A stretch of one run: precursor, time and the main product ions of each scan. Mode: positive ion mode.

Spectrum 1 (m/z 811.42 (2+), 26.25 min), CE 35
737.07: 100, 680.31: 73, 736.44: 26, 1165.53: 22, 722.75: 16, 788.29: 13, 666.14: 12, 793.62: 11, 1222.53: 10, 1164.53: 9

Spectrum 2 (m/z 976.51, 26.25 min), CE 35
957.56: 100, 310.41: 55, 938.78: 42, 902.41: 32, 652.21: 15, 928.26: 15, 841.56: 13, 908.14: 9, 846.90: 9, 937.24: 7

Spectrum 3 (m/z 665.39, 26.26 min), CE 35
471.14: 100, 633.08: 49, 628.97: 37, 652.51: 33, 611.22: 32, 345.24: 31, 523.25: 30, 654.02: 26, 435.31: 24, 625.45: 24

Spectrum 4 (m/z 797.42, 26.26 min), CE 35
771.52: 100, 787.33: 91, 784.13: 52, 471.36: 42, 482.21: 42, 715.92: 37, 754.33: 37, 757.79: 37, 442.91: 37, 548.99: 32

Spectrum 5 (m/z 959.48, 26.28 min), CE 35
944.78: 100, 937.81: 99, 797.45: 65, 525.01: 33, 881.25: 26, 765.06: 21, 941.46: 20, 374.52: 19, 476.52: 16, 946.55: 14

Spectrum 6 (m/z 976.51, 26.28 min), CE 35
914.91: 100, 911.33: 50, 607.12: 47, 651.27: 42, 714.28: 32, 953.08: 30, 471.98: 24, 763.69: 21, 288.77: 18, 959.48: 17

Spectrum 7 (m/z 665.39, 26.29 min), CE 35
471.24: 100, 647.14: 80, 629.06: 66, 453.21: 61, 652.77: 24, 633.26: 18, 567.55: 15, 614.93: 15, 435.36: 12, 488.77: 12

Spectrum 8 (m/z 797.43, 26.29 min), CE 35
471.13: 100, 758.38: 96, 772.28: 74, 781.44: 68, 663.14: 48, 682.54: 41, 779.60: 38, 765.34: 36, 715.57: 35, 646.58: 33

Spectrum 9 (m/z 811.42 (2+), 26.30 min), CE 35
736.91: 100, 680.48: 43, 788.45: 16, 1165.56: 14, 666.16: 11, 722.77: 10, 679.79: 8, 1164.46: 8, 1222.56: 6, 793.60: 6

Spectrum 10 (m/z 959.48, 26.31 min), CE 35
893.20: 100, 722.24: 40, 313.44: 33, 765.41: 30, 679.09: 27, 797.45: 12, 471.38: 12

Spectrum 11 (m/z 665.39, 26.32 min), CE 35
471.21: 100, 628.95: 67, 647.10: 54, 645.57: 41, 453.09: 34, 553.45: 32, 616.02: 29, 613.16: 28, 633.26: 27, 345.03: 27

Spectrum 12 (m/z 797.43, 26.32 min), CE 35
729.70: 100, 471.55: 50, 761.63: 41, 685.13: 41, 765.12: 38, 757.93: 34, 747.70: 33, 770.23: 31, 671.59: 30, 426.13: 27

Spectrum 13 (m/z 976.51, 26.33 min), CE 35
948.76: 100, 963.98: 43, 961.02: 30, 788.49: 29, 715.24: 28, 818.93: 26, 553.82: 24, 732.33: 13, 681.58: 12, 961.67: 4

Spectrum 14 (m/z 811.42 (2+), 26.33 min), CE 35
736.96: 100, 680.33: 52, 1165.54: 13, 788.29: 13, 722.84: 11, 793.59: 10, 1222.58: 8, 789.01: 8, 666.20: 7, 1066.43: 5

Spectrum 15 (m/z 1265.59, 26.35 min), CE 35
1238.74: 100

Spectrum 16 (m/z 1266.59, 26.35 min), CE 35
1217.04: 100, 1098.06: 76, 1038.78: 33, 1180.43: 17, 729.51: 6, 1181.13: 4

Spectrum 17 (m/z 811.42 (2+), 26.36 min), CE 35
736.78: 100, 680.22: 67, 737.48: 38, 666.53: 23, 788.51: 22, 681.03: 21, 1165.50: 18, 722.96: 12, 1164.58: 11, 793.71: 10

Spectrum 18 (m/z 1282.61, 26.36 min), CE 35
1212.71: 100, 1211.02: 79

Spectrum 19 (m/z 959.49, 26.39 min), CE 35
926.45: 100, 580.40: 85, 586.12: 68, 783.26: 64, 489.45: 61, 729.30: 57, 710.98: 51, 937.75: 49, 680.41: 45, 935.69: 34

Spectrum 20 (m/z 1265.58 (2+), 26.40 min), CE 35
1055.67: 100, 1049.47: 48, 1335.20: 46

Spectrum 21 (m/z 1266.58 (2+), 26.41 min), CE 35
1411.69: 100, 1446.73: 59, 1204.97: 18, 1014.65: 10, 1108.23: 4

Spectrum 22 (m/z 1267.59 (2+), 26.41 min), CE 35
1060.30: 100, 867.48: 10

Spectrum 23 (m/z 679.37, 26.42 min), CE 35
647.23: 100, 522.20: 32, 661.24: 24, 643.08: 14, 502.83: 14, 489.99: 12, 315.13: 11, 463.84: 9, 457.37: 9, 611.08: 8

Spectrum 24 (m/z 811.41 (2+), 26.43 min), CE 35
736.91: 100, 680.48: 41, 1165.56: 15, 788.33: 15, 722.78: 11, 666.19: 10, 679.80: 10, 793.65: 8, 1164.53: 8, 1222.53: 7

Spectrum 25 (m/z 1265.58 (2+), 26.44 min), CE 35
1911.14: 100, 1652.88: 33, 810.82: 16, 1037.89: 5

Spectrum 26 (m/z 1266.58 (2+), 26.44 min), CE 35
1240.16: 100, 1610.57: 86, 1448.55: 51, 1829.47: 50, 1462.85: 44, 802.12: 37, 1028.54: 11

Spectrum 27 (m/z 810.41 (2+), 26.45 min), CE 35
736.76: 100, 680.20: 53, 737.44: 32, 788.42: 24, 1165.58: 19, 722.75: 15, 666.17: 14, 681.01: 14, 793.60: 14, 1066.42: 9

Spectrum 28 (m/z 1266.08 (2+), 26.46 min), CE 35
1393.30: 100, 1671.06: 48, 1085.63: 36, 1806.89: 17, 967.53: 12, 1373.95: 7, 1892.54: 4

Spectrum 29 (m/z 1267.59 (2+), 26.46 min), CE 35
1341.09: 100, 970.97: 56, 393.46: 25

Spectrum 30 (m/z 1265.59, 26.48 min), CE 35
999.28: 100

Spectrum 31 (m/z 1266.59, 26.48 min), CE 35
1062.90: 100, 1243.23: 71, 1242.61: 62, 1120.27: 30, 988.32: 28, 1104.34: 16, 1086.15: 13, 468.39: 9

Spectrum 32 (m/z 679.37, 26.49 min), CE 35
647.16: 100, 661.23: 22, 522.16: 14, 629.27: 9, 490.22: 9, 401.19: 8, 482.28: 6, 464.12: 5, 456.81: 5, 643.04: 4

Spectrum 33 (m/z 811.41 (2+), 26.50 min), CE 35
737.08: 100, 680.17: 50, 736.45: 37, 788.41: 21, 680.89: 19, 1165.46: 18, 666.52: 15, 722.81: 11, 794.04: 9, 1164.48: 9

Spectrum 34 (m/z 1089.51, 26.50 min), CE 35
735.17: 100, 573.33: 98, 927.51: 59, 734.39: 44, 752.43: 32, 591.30: 28, 717.56: 27, 735.98: 26, 554.25: 24, 458.03: 23

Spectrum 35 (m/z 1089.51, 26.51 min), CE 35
927.29: 100, 735.47: 78, 555.45: 77, 734.29: 61, 573.35: 49, 717.32: 46, 1071.43: 42, 909.29: 25, 406.33: 20, 737.45: 19

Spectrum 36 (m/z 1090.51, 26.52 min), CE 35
928.13: 100, 736.48: 70, 574.00: 34, 1071.87: 23, 718.77: 21, 556.58: 19, 735.65: 18, 652.98: 17, 852.11: 13, 753.69: 13

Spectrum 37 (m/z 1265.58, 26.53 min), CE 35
1056.04: 100, 1130.46: 9

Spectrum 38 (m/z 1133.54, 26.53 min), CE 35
383.19: 100, 895.45: 61

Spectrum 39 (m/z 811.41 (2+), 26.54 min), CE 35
736.74: 100, 680.18: 46, 737.46: 38, 680.94: 22, 788.56: 19, 1165.55: 18, 666.24: 17, 722.99: 16, 1164.60: 11, 1066.42: 10

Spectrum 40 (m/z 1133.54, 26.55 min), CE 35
508.19: 100, 1018.88: 98

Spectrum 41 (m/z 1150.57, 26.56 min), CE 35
826.57: 100, 1077.13: 43

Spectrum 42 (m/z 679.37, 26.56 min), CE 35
647.23: 100, 661.00: 24, 522.20: 21, 502.73: 9, 439.17: 8, 647.86: 8, 508.11: 7, 629.15: 7, 632.89: 7, 463.95: 7

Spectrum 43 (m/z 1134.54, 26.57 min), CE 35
1102.23: 100, 1093.19: 57, 1116.41: 30, 1112.34: 26, 1094.42: 25, 622.89: 14, 958.04: 13, 948.01: 9, 1090.84: 6, 942.26: 4

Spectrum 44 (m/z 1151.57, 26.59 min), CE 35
568.19: 100, 511.42: 44

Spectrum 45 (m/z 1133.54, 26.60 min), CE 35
1043.54: 100, 938.63: 41, 1116.04: 40, 1089.29: 21, 969.39: 21

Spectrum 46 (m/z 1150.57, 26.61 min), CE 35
1107.72: 100, 1088.52: 98, 1108.38: 38, 572.51: 27, 1136.00: 24, 958.67: 22, 956.46: 19, 719.65: 18, 971.39: 16, 691.24: 13

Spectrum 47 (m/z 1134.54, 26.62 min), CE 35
1116.22: 100, 928.99: 19, 1102.34: 13, 972.17: 8, 1106.32: 7, 778.48: 7, 901.67: 6, 1028.68: 4

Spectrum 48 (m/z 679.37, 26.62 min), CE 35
647.30: 100, 522.25: 30, 661.27: 20, 629.14: 18, 490.15: 12, 457.11: 11, 521.63: 11, 464.11: 11, 663.83: 11, 507.96: 7

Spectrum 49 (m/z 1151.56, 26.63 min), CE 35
383.04: 100, 490.30: 83, 971.44: 62, 608.41: 62, 598.79: 59, 1107.37: 34, 772.33: 19

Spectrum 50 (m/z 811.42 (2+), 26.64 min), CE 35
736.77: 100, 680.24: 47, 737.45: 40, 788.39: 26, 1165.53: 19, 680.99: 18, 666.22: 16, 722.80: 14, 1222.49: 12, 793.61: 12

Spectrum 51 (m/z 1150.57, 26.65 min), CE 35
1124.17: 100, 1111.51: 56, 934.47: 32, 491.95: 17, 1003.17: 13, 859.57: 11, 544.12: 10, 895.83: 8, 661.40: 8, 1029.69: 7

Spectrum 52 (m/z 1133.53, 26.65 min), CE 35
1092.61: 100, 856.51: 96, 1094.82: 65, 992.06: 57, 1119.21: 43, 1080.87: 39, 836.47: 30, 1047.11: 24, 706.25: 18, 1014.47: 11

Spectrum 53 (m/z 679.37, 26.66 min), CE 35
647.12: 100, 522.19: 48, 661.09: 30, 464.38: 23, 489.91: 21, 323.42: 12, 647.77: 10, 643.16: 9, 611.20: 9, 383.32: 9

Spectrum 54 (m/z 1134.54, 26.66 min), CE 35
976.17: 100, 1095.22: 98, 771.02: 10, 971.51: 10

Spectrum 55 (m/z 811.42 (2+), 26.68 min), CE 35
737.09: 100, 680.52: 40, 736.35: 20, 679.92: 19, 788.29: 16, 1165.53: 16, 666.26: 15, 722.74: 13, 793.60: 10, 1222.60: 8

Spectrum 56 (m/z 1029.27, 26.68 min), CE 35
1007.84: 100, 995.97: 98, 990.01: 97, 1001.58: 74, 1005.04: 68, 984.89: 46, 1000.74: 45, 991.16: 44, 997.73: 39, 995.03: 39

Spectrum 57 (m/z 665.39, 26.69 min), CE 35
470.99: 100, 649.49: 88, 589.31: 69, 345.17: 61, 633.28: 45, 647.10: 44, 308.49: 37, 453.36: 35, 620.48: 28, 496.50: 27

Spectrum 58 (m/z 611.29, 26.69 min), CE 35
450.28: 100, 399.21: 88, 449.29: 66, 398.23: 55, 579.16: 49, 397.24: 39, 448.27: 26, 195.14: 18, 437.15: 10, 438.24: 10

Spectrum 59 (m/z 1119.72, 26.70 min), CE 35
1063.03: 100, 1106.01: 85, 1090.69: 81, 753.61: 42, 957.62: 38, 786.55: 27, 398.27: 25, 1087.44: 23, 1039.08: 21, 926.37: 11

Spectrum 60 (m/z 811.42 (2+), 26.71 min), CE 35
737.01: 100, 680.56: 35, 679.94: 25, 736.25: 23, 788.24: 17, 1165.56: 16, 722.75: 14, 666.13: 14, 793.60: 13, 1164.52: 12

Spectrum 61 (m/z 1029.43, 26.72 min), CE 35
1001.40: 100, 1010.63: 76, 992.70: 61, 1005.50: 57, 990.30: 54, 995.48: 51, 1004.85: 46, 1002.54: 44, 1008.33: 40, 987.23: 39

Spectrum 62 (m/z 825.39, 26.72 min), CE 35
734.20: 100, 796.18: 40, 800.14: 40, 807.37: 24, 662.90: 18, 809.30: 15, 805.67: 14, 808.53: 12, 793.68: 10, 630.97: 10

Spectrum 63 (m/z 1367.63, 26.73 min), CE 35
1235.00: 100, 1093.23: 52, 1203.08: 22, 1340.12: 17, 675.65: 6

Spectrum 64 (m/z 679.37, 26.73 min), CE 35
647.17: 100, 522.08: 48, 661.22: 24, 643.18: 19, 464.25: 17, 658.17: 13, 629.29: 11, 490.12: 11, 298.83: 6, 420.53: 5

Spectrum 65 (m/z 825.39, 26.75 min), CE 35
734.13: 100, 806.99: 87, 507.55: 47, 765.87: 45, 435.08: 37, 783.70: 36, 748.83: 33, 788.12: 28, 793.04: 25, 750.07: 24

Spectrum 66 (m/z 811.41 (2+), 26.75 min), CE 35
736.72: 100, 680.27: 53, 737.43: 40, 1165.55: 22, 788.47: 21, 722.91: 18, 681.02: 17, 666.46: 12, 1222.57: 12, 793.68: 10

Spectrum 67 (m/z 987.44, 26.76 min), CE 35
501.03: 100, 798.66: 56, 565.47: 36, 734.50: 34, 943.58: 28, 549.54: 25, 958.89: 24, 811.57: 18

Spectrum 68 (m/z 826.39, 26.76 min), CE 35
752.55: 100, 793.19: 93, 780.81: 56, 808.37: 49, 806.61: 49, 539.42: 46, 688.12: 43, 774.61: 40, 809.14: 39, 794.39: 35

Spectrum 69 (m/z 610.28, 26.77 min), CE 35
449.26: 100, 398.21: 98, 448.18: 78, 397.17: 66, 578.27: 38, 195.17: 15, 366.22: 14, 437.20: 13, 365.23: 11, 368.29: 10

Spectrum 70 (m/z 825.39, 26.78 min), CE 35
790.33: 100, 623.56: 64, 471.31: 43, 795.53: 28, 748.85: 27, 810.66: 24, 793.23: 23, 807.34: 23, 401.36: 18, 801.65: 18

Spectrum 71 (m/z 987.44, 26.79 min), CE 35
969.53: 100, 850.57: 70, 930.20: 21, 433.07: 20, 520.31: 17, 708.97: 15, 465.04: 15, 317.78: 14, 901.21: 14, 643.18: 13

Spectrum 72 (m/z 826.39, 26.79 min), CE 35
752.27: 100, 794.62: 38, 744.40: 34, 812.68: 28, 737.95: 28, 808.08: 28, 782.39: 25, 785.53: 23, 657.40: 23, 788.28: 22

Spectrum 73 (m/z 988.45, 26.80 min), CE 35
952.13: 100, 974.78: 75, 579.95: 24, 610.92: 23, 858.26: 23, 651.52: 18, 547.23: 15

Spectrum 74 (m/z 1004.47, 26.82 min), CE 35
890.51: 100, 968.56: 93, 962.08: 53, 850.31: 49, 873.41: 45, 742.73: 43, 986.95: 43, 842.31: 34, 969.61: 27, 641.65: 26

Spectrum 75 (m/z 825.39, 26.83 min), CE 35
453.19: 100, 779.10: 86, 639.33: 85, 663.36: 65, 695.62: 65, 644.49: 54, 573.04: 54, 791.58: 53, 377.23: 47, 750.85: 40

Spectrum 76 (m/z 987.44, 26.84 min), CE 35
941.36: 100, 948.31: 76, 862.36: 39, 691.29: 31, 660.38: 22, 842.21: 15, 627.67: 12, 969.35: 7

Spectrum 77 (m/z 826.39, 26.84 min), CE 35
808.22: 100, 743.54: 91, 752.21: 82, 695.88: 81, 794.43: 64, 803.80: 58, 737.36: 40, 804.58: 37, 456.07: 32, 442.49: 30

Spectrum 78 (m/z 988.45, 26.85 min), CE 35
826.49: 100, 944.22: 52, 871.36: 47, 646.83: 44, 795.55: 39, 902.38: 25, 659.22: 22, 372.01: 20

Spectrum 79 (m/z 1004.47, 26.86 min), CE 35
650.51: 100, 667.23: 94, 793.30: 85, 713.20: 80, 940.84: 59, 694.01: 53, 750.03: 43, 529.26: 29, 624.37: 26

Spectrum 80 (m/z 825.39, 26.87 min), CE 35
701.93: 100, 471.15: 67, 730.98: 57, 807.34: 31, 396.34: 31, 441.43: 29, 553.60: 26, 423.09: 23, 808.48: 21, 751.01: 19

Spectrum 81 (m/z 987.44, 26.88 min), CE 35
711.89: 100, 969.94: 74, 948.55: 54, 955.79: 43, 696.30: 40, 969.32: 22, 719.03: 18, 503.68: 15, 811.39: 13

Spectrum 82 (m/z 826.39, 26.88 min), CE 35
752.37: 100, 794.35: 85, 753.45: 24, 771.82: 20, 808.26: 19, 698.40: 19, 469.91: 18, 808.98: 15, 650.19: 14, 471.73: 14

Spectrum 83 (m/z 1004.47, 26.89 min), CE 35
967.91: 100, 419.04: 45, 453.27: 32

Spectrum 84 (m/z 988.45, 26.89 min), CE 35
579.33: 100, 656.40: 93, 947.12: 92, 950.40: 75, 937.68: 74, 563.90: 34, 812.39: 28, 329.40: 26, 675.47: 24, 974.22: 24

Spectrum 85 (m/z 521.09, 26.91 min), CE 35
345.09: 100

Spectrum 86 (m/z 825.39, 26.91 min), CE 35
627.16: 100, 728.70: 99, 735.83: 99, 749.21: 77, 471.18: 66, 529.86: 65, 663.33: 58, 750.95: 56, 807.50: 55, 572.88: 39

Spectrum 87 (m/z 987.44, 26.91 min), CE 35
881.05: 100, 883.29: 53, 920.59: 52, 825.44: 42, 788.93: 36, 917.78: 34, 942.94: 28, 728.49: 9

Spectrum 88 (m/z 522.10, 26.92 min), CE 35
346.10: 100, 345.11: 45

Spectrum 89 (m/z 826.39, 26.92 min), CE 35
809.14: 100, 793.86: 51, 687.75: 43, 570.58: 38, 764.07: 34, 554.29: 31, 785.21: 31, 696.31: 29, 752.46: 25, 707.95: 25

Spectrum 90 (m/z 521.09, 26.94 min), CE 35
345.07: 100

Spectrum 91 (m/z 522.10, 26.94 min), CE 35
346.10: 100, 345.17: 73

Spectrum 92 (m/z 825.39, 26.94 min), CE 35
787.95: 100, 672.56: 65, 808.42: 61, 751.39: 57, 807.12: 57, 645.12: 53, 789.44: 48, 627.29: 40, 749.16: 34, 537.06: 22

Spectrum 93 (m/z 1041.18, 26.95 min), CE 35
910.96: 100, 878.81: 97, 967.33: 96, 481.25: 63, 583.33: 56, 661.13: 52, 615.01: 50, 613.45: 45, 1021.98: 43

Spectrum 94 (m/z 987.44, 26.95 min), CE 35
971.98: 100, 383.42: 26, 773.41: 21, 777.74: 16, 825.10: 15, 452.31: 13, 584.56: 12, 943.30: 11

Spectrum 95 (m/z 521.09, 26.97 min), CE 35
345.10: 100

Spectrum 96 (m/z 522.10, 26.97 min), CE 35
345.07: 100, 346.06: 73

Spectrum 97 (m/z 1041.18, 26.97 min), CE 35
940.04: 100, 717.49: 29, 1005.51: 26, 703.98: 20, 685.42: 20, 617.67: 19, 860.88: 19, 967.40: 13, 941.98: 10, 880.63: 10

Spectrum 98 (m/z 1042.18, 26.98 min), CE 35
1014.08: 100, 827.53: 97, 934.68: 82, 1017.30: 72, 494.42: 54, 995.68: 51, 1015.16: 50, 996.60: 43, 1010.02: 39, 527.47: 36

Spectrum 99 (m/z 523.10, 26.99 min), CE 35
346.15: 100, 347.13: 77, 345.17: 63

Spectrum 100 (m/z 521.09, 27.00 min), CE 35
345.07: 100

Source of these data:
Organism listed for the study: Spinacia oleracea
MS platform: LTQ-FT (Thermo Fisher Scientific)
Run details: cultivar: Nihon; organism: Spinacia oleracea; tissue: leaf
Study: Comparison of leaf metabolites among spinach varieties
